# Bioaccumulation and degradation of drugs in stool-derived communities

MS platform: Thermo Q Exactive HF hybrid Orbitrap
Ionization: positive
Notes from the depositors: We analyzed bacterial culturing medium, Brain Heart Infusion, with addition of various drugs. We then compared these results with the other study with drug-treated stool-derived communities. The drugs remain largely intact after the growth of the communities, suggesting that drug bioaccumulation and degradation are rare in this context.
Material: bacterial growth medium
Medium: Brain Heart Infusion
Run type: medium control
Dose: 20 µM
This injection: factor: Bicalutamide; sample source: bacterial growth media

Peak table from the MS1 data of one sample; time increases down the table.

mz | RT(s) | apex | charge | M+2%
684.3723 | 124 | 4.0e5 | - | -
171.1129 | 125 | 3.3e6 | - | -
140.0707 | 125 | 2.9e6 | - | -
113.0712 | 125 | 2.0e6 | - | -
174.1239 | 125 | 1.5e6 | - | -
155.1180 | 125 | 1.2e6 | - | -
282.1926 | 125 | 1.1e6 | - | -
151.0867 | 125 | 1.0e6 | - | -
158.0813 | 125 | 8.9e5 | - | -
106.0866 | 125 | 8.1e5 | - | -
359.2080 | 125 | 6.9e5 | - | -
154.1088 | 125 | 6.4e5 | - | -
273.1445 | 125 | 5.3e5 | - | -
243.0800 | 125 | 5.1e5 | - | -
157.0972 | 125 | 5.1e5 | - | -
678.4192 | 125 | 4.8e5 | - | -
126.0915 | 125 | 4.3e5 | - | -
411.2243 | 125 | 4.1e5 | - | -
240.1232 | 125 | 3.8e5 | - | -
314.0919 | 125 | 4.6e6 | 1 | -
124.0871 | 125 | 4.4e6 | - | -
273.1269 | 125 | 3.1e6 | 1 | -
377.1458 | 125 | 2.7e6 | - | -
210.1127 | 125 | 1.8e6 | - | -
172.0969 | 125 | 1.4e6 | - | -
319.1656 | 125 | 1.4e6 | - | -
239.0850 | 125 | 1.2e6 | - | -
270.2177 | 125 | 1.1e6 | - | -
238.1188 | 125 | 1.1e6 | - | -
415.2917 | 125 | 1.0e6 | 1 | -
532.3136 | 125 | 9.0e5 | - | -
414.2238 | 125 | 8.8e5 | - | -
143.1180 | 125 | 8.6e5 | - | -
285.1554 | 125 | 6.4e5 | - | -
172.1081 | 125 | 5.6e5 | - | -
174.1126 | 125 | 5.5e5 | - | -
708.4301 | 125 | 5.3e5 | - | -
150.0663 | 125 | 4.8e5 | - | -
288.1014 | 125 | 3.9e5 | - | -
538.3605 | 125 | 3.7e5 | - | -
296.1970 | 125 | 3.7e5 | - | -
388.2921 | 126 | 1.5e6 | - | -
252.1822 | 126 | 1.1e6 | - | -
181.0973 | 126 | 8.6e5 | - | -
337.2234 | 126 | 7.5e5 | - | -
90.0918 | 126 | 5.5e5 | - | -
355.1868 | 126 | 4.8e5 | - | -
459.2635 | 126 | 3.7e5 | - | -
199.1442 | 126 | 1.3e6 | - | -
176.1282 | 126 | 1.2e6 | - | -
159.1129 | 126 | 9.8e5 | - | -
147.0765 | 126 | 8.1e5 | - | -
150.0584 | 126 | 5.1e5 | - | -
154.0975 | 126 | 4.2e5 | - | -
643.3827 | 126 | 4.1e5 | - | -
102.0553 | 126 | 3.4e5 | - | -
132.1133 | 127 | 4.6e6 | - | -
485.3449 | 127 | 3.5e6 | 1 | -
215.1392 | 127 | 1.2e6 | - | -
739.4138 | 127 | 1.2e6 | - | -
213.0872 | 127 | 1.2e6 | - | -
226.1548 | 127 | 6.5e5 | - | -
218.1387 | 127 | 6.4e5 | - | -
280.1662 | 127 | 5.7e5 | - | -
205.0971 | 127 | 4.7e5 | - | -
269.0882 | 127 | 3.9e6 | - | -
564.3511 | 127 | 3.0e6 | 1 | -
110.0715 | 127 | 2.3e6 | - | -
256.2023 | 127 | 1.3e6 | - | -
82.0536 | 127 | 1.3e6 | - | -
576.3504 | 127 | 1.2e6 | - | -
449.2741 | 127 | 1.1e6 | - | -
207.1240 | 127 | 6.5e5 | - | -
234.1063 | 127 | 5.5e5 | - | -
293.2336 | 127 | 4.7e5 | - | -
465.2476 | 127 | 4.6e5 | - | -
134.1177 | 127 | 4.6e5 | - | -
217.1081 | 127 | 4.5e5 | - | -
267.1338 | 127 | 4.3e5 | - | -
81.0458 | 127 | 4.2e5 | - | -
407.2390 | 127 | 3.2e6 | 1 | -
503.2000 | 127 | 2.3e6 | 1 | -
562.3355 | 127 | 1.5e6 | 1 | -
443.2504 | 127 | 1.3e6 | - | -
234.1121 | 127 | 1.1e6 | - | -
673.3193 | 127 | 8.5e5 | 1 | -
130.0865 | 127 | 5.7e5 | - | -
482.2974 | 127 | 5.3e5 | - | -
394.2339 | 127 | 5.2e5 | - | -
69.7058 | 127 | 4.5e5 | - | -
89.0601 | 127 | 4.5e5 | - | -
238.1916 | 128 | 3.0e6 | 1 | -
231.1166 | 128 | 2.6e6 | - | -
271.1651 | 128 | 9.3e5 | - | -
150.0776 | 128 | 8.9e5 | - | -
247.1290 | 128 | 5.0e5 | - | -
249.1603 | 128 | 3.9e5 | - | -
156.8353 | 128 | 3.8e5 | - | -
665.3059 | 128 | 3.8e5 | - | -
195.1606 | 128 | 3.3e6 | 1 | -
169.0972 | 128 | 2.4e6 | - | -
649.3327 | 128 | 1.1e6 | 1 | -
233.1035 | 128 | 1.1e6 | - | -
282.1926 | 128 | 1.0e6 | - | -
790.4127 | 128 | 9.6e5 | 1 | -
694.4142 | 128 | 8.8e5 | - | -
287.1713 | 128 | 7.3e5 | - | -
69.7047 | 128 | 6.9e5 | - | -
226.1185 | 128 | 4.9e5 | - | -
387.2606 | 128 | 3.8e5 | - | -
538.2748 | 128 | 3.7e5 | - | -
140.0899 | 129 | 4.7e6 | 1 | -
304.1768 | 129 | 4.1e6 | - | -
357.2286 | 129 | 3.8e6 | 1 | -
324.1456 | 129 | 3.5e6 | - | -
83.0496 | 129 | 3.3e6 | - | -
344.1818 | 129 | 1.7e6 | - | -
207.1131 | 129 | 1.3e6 | - | -
314.1791 | 129 | 9.7e5 | - | -
67.5474 | 129 | 7.4e5 | - | -
350.2070 | 129 | 6.6e5 | - | -
431.2321 | 129 | 6.5e5 | - | -
137.0711 | 129 | 4.9e5 | - | -
67.5485 | 129 | 4.9e5 | - | -
589.3439 | 129 | 4.3e5 | - | -
686.3993 | 129 | 4.2e5 | - | -
98.0716 | 129 | 3.9e5 | - | -
512.3448 | 129 | 3.5e5 | - | -
297.1269 | 129 | 2.2e6 | - | -
224.1759 | 129 | 2.2e6 | - | -
528.2489 | 129 | 1.7e6 | - | -
447.2604 | 129 | 6.8e5 | - | -
364.2232 | 129 | 6.8e5 | - | -
118.0977 | 129 | 6.6e5 | - | -
754.4509 | 129 | 6.5e5 | 1 | -
273.1448 | 129 | 6.1e5 | - | -
289.1662 | 129 | 4.3e5 | - | -
275.1058 | 129 | 4.1e5 | - | -
176.0818 | 129 | 4.1e5 | - | -
183.1129 | 129 | 1.9e6 | - | -
294.1674 | 129 | 1.7e6 | - | -
214.1073 | 129 | 7.3e5 | - | -
680.3983 | 129 | 6.3e5 | - | -
102.0917 | 129 | 5.5e5 | - | -
293.1722 | 130 | 3.0e6 | - | -
257.1009 | 130 | 2.4e6 | - | -
304.1657 | 130 | 1.8e6 | - | -
242.1135 | 130 | 1.4e6 | - | -
202.1551 | 130 | 1.1e6 | - | -
335.0439 | 130 | 9.2e5 | - | -
479.2867 | 130 | 6.8e5 | - | -
346.1609 | 130 | 6.4e5 | - | -
386.2761 | 130 | 5.7e5 | - | -
507.2089 | 130 | 4.6e5 | - | -
157.1337 | 130 | 3.3e5 | - | -
725.3986 | 130 | 4.0e6 | 1 | -
235.1848 | 130 | 3.1e6 | - | -
235.0564 | 130 | 1.8e6 | - | -
235.1413 | 130 | 1.3e6 | - | -
76.0762 | 130 | 1.3e6 | - | -
126.0664 | 130 | 1.2e6 | - | -
117.1025 | 130 | 1.2e6 | - | -
673.4031 | 130 | 1.0e6 | - | -
513.2688 | 130 | 9.8e5 | - | -
550.3353 | 130 | 9.4e5 | - | -
273.0745 | 130 | 8.8e5 | - | -
217.1545 | 130 | 6.7e5 | - | -
302.5225 | 130 | 6.3e5 | - | -
529.2471 | 130 | 6.2e5 | - | -
497.3449 | 130 | 4.8e5 | - | -
271.1402 | 130 | 4.5e5 | - | -
253.1185 | 130 | 4.1e5 | - | -
582.3968 | 130 | 4.0e5 | - | -
236.1303 | 130 | 3.4e5 | - | -
581.3659 | 131 | 1.8e6 | 1 | -
173.1286 | 131 | 1.6e6 | - | -
229.1549 | 131 | 1.6e6 | - | -
549.3399 | 131 | 1.4e6 | - | -
158.0965 | 131 | 8.5e5 | - | -
374.2762 | 131 | 7.6e5 | - | -
243.1342 | 131 | 4.0e5 | - | -
314.1497 | 131 | 3.9e5 | - | -
329.2072 | 131 | 3.7e5 | - | -
122.8198 | 131 | 3.5e5 | - | -
524.3447 | 131 | 2.7e6 | 1 | -
221.1035 | 131 | 2.6e6 | - | -
386.1687 | 131 | 2.1e6 | - | -
282.1564 | 131 | 1.7e6 | - | -
631.3203 | 131 | 1.5e6 | - | -
657.3974 | 131 | 1.5e6 | 1 | -
399.2600 | 131 | 1.2e6 | - | -
422.2397 | 131 | 8.6e5 | - | -
413.2756 | 131 | 7.3e5 | - | -
401.2761 | 131 | 6.7e5 | - | -
196.1163 | 131 | 6.2e5 | - | -
224.1508 | 131 | 5.9e5 | - | -
732.4666 | 131 | 5.8e5 | - | -
220.1084 | 131 | 5.5e5 | - | -
60.0580 | 131 | 5.0e5 | - | -
170.0813 | 131 | 4.6e5 | - | -
414.1875 | 131 | 4.6e5 | - | -
276.1709 | 131 | 4.5e6 | 1 | -
393.2359 | 131 | 4.4e6 | - | -
360.1951 | 131 | 3.0e6 | 1 | -
225.1598 | 131 | 1.4e6 | - | -
326.1711 | 131 | 1.3e6 | - | -
305.1500 | 131 | 1.2e6 | - | -
433.2448 | 131 | 1.1e6 | 1 | -
602.3664 | 131 | 9.5e5 | - | -
315.1917 | 131 | 7.6e5 | - | -
60.5460 | 131 | 6.0e5 | - | -
253.1543 | 131 | 5.9e5 | - | -
228.0690 | 131 | 5.7e5 | - | -
799.5083 | 131 | 5.1e5 | - | -
415.2190 | 131 | 5.0e5 | - | -
243.1835 | 131 | 4.9e5 | - | -
60.5469 | 131 | 4.8e5 | - | -
616.3818 | 131 | 4.6e5 | - | -
498.3285 | 131 | 4.4e5 | - | -
336.1380 | 131 | 4.2e5 | - | -
174.0387 | 131 | 3.8e5 | - | -
425.2761 | 131 | 3.8e5 | - | -
247.0750 | 131 | 3.3e5 | - | -
207.0878 | 132 | 3.4e6 | - | -
303.1064 | 132 | 2.1e6 | - | -
638.3877 | 132 | 2.1e6 | - | -
376.1605 | 132 | 1.7e6 | 1 | -
181.0972 | 132 | 1.3e6 | - | -
548.2579 | 132 | 1.3e6 | - | -
210.1602 | 132 | 1.2e6 | - | -
259.1654 | 132 | 1.2e6 | - | -
399.2731 | 132 | 8.2e5 | - | -
618.3618 | 132 | 7.2e5 | - | -
170.0925 | 132 | 7.2e5 | - | -
241.1547 | 132 | 7.1e5 | - | -
321.1447 | 132 | 7.1e5 | - | -
240.1231 | 132 | 7.0e5 | - | -
317.1708 | 132 | 6.2e5 | - | -
436.2194 | 132 | 5.9e5 | - | -
349.1760 | 132 | 5.4e5 | - | -
477.2713 | 132 | 5.2e5 | - | -
181.0721 | 132 | 4.9e5 | - | -
724.4022 | 132 | 4.0e5 | - | -
339.1664 | 132 | 4.0e5 | - | -
62.0357 | 132 | 3.9e5 | - | -
435.1644 | 132 | 3.9e5 | - | -
588.3071 | 132 | 3.7e5 | - | -
789.4030 | 132 | 3.3e5 | - | -
213.1235 | 132 | 4.6e6 | 1 | -
115.0869 | 132 | 3.6e6 | - | -
251.1141 | 132 | 3.5e6 | 1 | -
455.2617 | 132 | 3.3e6 | 1 | -
185.1285 | 132 | 2.7e6 | 1 | -
153.0540 | 132 | 2.1e6 | - | -
258.1087 | 132 | 1.8e6 | - | -
236.1759 | 132 | 1.3e6 | - | -
271.1653 | 132 | 1.3e6 | - | -
378.1659 | 132 | 1.3e6 | - | -
346.2339 | 132 | 1.3e6 | 1 | -
88.0761 | 132 | 1.2e6 | - | -
461.3338 | 132 | 1.2e6 | - | -
428.2506 | 132 | 1.0e6 | - | -
355.1614 | 132 | 9.4e5 | - | -
182.0812 | 132 | 9.0e5 | - | -
259.1291 | 132 | 8.5e5 | - | -
302.1710 | 132 | 8.2e5 | - | -
441.2234 | 132 | 7.4e5 | - | -
358.2086 | 132 | 6.9e5 | - | -
135.0303 | 132 | 6.7e5 | - | -
414.2349 | 132 | 6.6e5 | - | -
99.3007 | 132 | 6.5e5 | - | -
210.1113 | 132 | 6.2e5 | - | -
379.1975 | 132 | 5.8e5 | - | -
419.1905 | 132 | 5.8e5 | - | -
519.2928 | 132 | 5.5e5 | - | -
441.2459 | 132 | 5.1e5 | - | -
172.9565 | 132 | 5.1e5 | - | -
228.1345 | 132 | 5.0e5 | - | -
250.1189 | 132 | 4.7e5 | - | -
70.0657 | 132 | 4.4e5 | - | -
99.3027 | 132 | 4.2e5 | - | -
720.3817 | 132 | 4.0e5 | - | -
394.1768 | 132 | 3.9e5 | - | -
553.2989 | 132 | 3.7e5 | - | -
404.1332 | 133 | 2.7e6 | - | -
239.1391 | 133 | 1.7e6 | 1 | -
240.1707 | 133 | 1.5e6 | - | -
225.0871 | 133 | 1.4e6 | - | -
268.1041 | 133 | 1.3e6 | - | -
209.1286 | 133 | 1.2e6 | - | -
335.1460 | 133 | 1.1e6 | - | -
547.2976 | 133 | 9.3e5 | - | -
140.0819 | 133 | 9.2e5 | - | -
258.1336 | 133 | 9.0e5 | - | -
232.1677 | 133 | 7.4e5 | - | -
185.0922 | 133 | 7.1e5 | - | -
199.1079 | 133 | 6.6e5 | - | -
232.1292 | 133 | 6.2e5 | - | -
351.2023 | 133 | 6.0e5 | - | -
145.1336 | 133 | 5.3e5 | - | -
123.0555 | 133 | 5.2e5 | - | -
273.1560 | 133 | 4.3e5 | - | -
190.1075 | 133 | 4.1e5 | - | -
266.1140 | 133 | 3.5e5 | - | -
136.0759 | 133 | 3.4e5 | - | -
238.1554 | 133 | 3.4e5 | - | -
689.4349 | 133 | 2.7e6 | 1 | 11
358.1429 | 133 | 2.3e6 | 1 | -
235.0748 | 133 | 1.8e6 | - | -
604.3456 | 133 | 1.6e6 | 1 | -
429.2348 | 133 | 1.0e6 | - | -
279.6681 | 133 | 7.3e5 | - | -
132.5722 | 133 | 4.4e5 | - | -
318.1662 | 133 | 4.2e5 | - | -
322.1397 | 133 | 3.7e5 | - | -
188.1394 | 133 | 3.7e5 | - | -
189.1235 | 133 | 3.7e5 | - | -
183.0766 | 133 | 3.4e5 | - | -
344.1816 | 134 | 2.6e6 | 1 | -
345.2211 | 134 | 1.6e6 | 2 | -
225.1236 | 134 | 1.4e6 | - | -
203.1292 | 134 | 1.1e6 | - | -
484.3131 | 134 | 9.7e5 | - | -
193.0973 | 134 | 6.4e5 | - | -
219.0976 | 134 | 5.4e5 | - | -
350.2075 | 134 | 5.1e5 | - | -
483.2873 | 134 | 4.2e5 | - | -
265.6525 | 134 | 4.2e5 | - | -
291.1340 | 134 | 3.7e5 | - | -
653.3400 | 134 | 3.7e5 | - | -
102.0553 | 134 | 3.5e5 | - | -
302.2076 | 134 | 2.8e6 | 1 | -
338.1823 | 134 | 2.3e6 | - | -
233.1034 | 134 | 2.0e6 | - | -
419.2324 | 134 | 1.7e6 | 1 | -
317.1820 | 134 | 9.9e5 | - | -
228.1232 | 134 | 6.1e5 | - | -
162.0762 | 134 | 5.6e5 | - | -
257.1735 | 134 | 3.4e5 | - | -
272.1242 | 134 | 3.3e5 | - | -
343.1879 | 134 | 3.2e6 | 1 | 17
474.2353 | 134 | 8.4e5 | 1 | -
231.1037 | 134 | 3.7e5 | - | -
711.0703 | 135 | 3.0e6 | 1 | 109
715.0645 | 135 | 2.9e6 | - | -
709.0734 | 135 | 1.4e6 | - | -
329.1499 | 135 | 1.0e6 | - | -
719.0582 | 135 | 6.7e5 | - | -
226.1184 | 135 | 5.7e5 | - | -
338.0504 | 135 | 5.3e5 | - | -
334.1397 | 135 | 5.0e5 | - | -
446.0543 | 135 | 3.8e5 | - | -
132.0657 | 135 | 3.1e6 | - | -
247.1080 | 135 | 2.4e6 | 1 | -
146.0813 | 135 | 1.9e6 | - | -
717.0615 | 135 | 1.6e6 | - | -
279.0981 | 135 | 1.4e6 | - | -
336.1920 | 135 | 1.3e6 | - | -
185.0557 | 135 | 1.1e6 | - | -
157.1086 | 135 | 1.0e6 | - | -
171.1129 | 135 | 5.8e5 | - | -
445.3021 | 135 | 4.8e5 | - | -
444.0570 | 135 | 4.4e5 | - | -
174.0762 | 135 | 3.4e5 | - | -
160.1082 | 136 | 2.7e6 | - | -
202.0824 | 136 | 2.6e6 | - | -
375.1916 | 136 | 1.3e6 | - | -
84.9116 | 136 | 1.1e6 | - | -
253.0304 | 136 | 8.1e5 | - | -
332.1276 | 136 | 7.3e5 | - | -
167.1180 | 136 | 4.0e5 | - | -
380.2181 | 136 | 3.6e5 | - | -
273.1920 | 136 | 1.8e6 | - | -
63.7904 | 136 | 1.3e6 | - | -
490.2765 | 136 | 1.3e6 | - | -
159.1241 | 136 | 1.0e6 | - | -
63.7915 | 136 | 8.9e5 | - | -
496.2766 | 136 | 6.2e5 | - | -
371.1929 | 136 | 6.2e5 | - | -
321.1559 | 136 | 5.2e5 | - | -
194.1290 | 136 | 4.8e5 | - | -
375.2033 | 136 | 3.8e5 | - | -
141.1024 | 136 | 3.9e6 | - | -
227.1392 | 136 | 2.8e6 | 1 | -
210.1007 | 136 | 1.9e6 | - | -
199.0715 | 136 | 1.3e6 | - | -
196.0969 | 136 | 1.3e6 | - | -
287.1718 | 136 | 1.3e6 | - | -
86.9091 | 136 | 6.3e5 | - | -
110.0717 | 136 | 4.5e5 | - | -
229.0642 | 137 | 4.7e6 | - | -
260.1431 | 137 | 3.9e6 | - | -
84.0812 | 137 | 2.9e6 | - | -
216.0981 | 137 | 2.9e6 | - | -
601.3347 | 137 | 1.2e6 | - | -
213.1599 | 137 | 1.1e6 | - | -
189.1134 | 137 | 1.0e6 | - | -
417.2166 | 137 | 8.3e5 | - | -
288.1558 | 137 | 5.5e5 | - | -
210.1286 | 137 | 4.6e6 | - | -
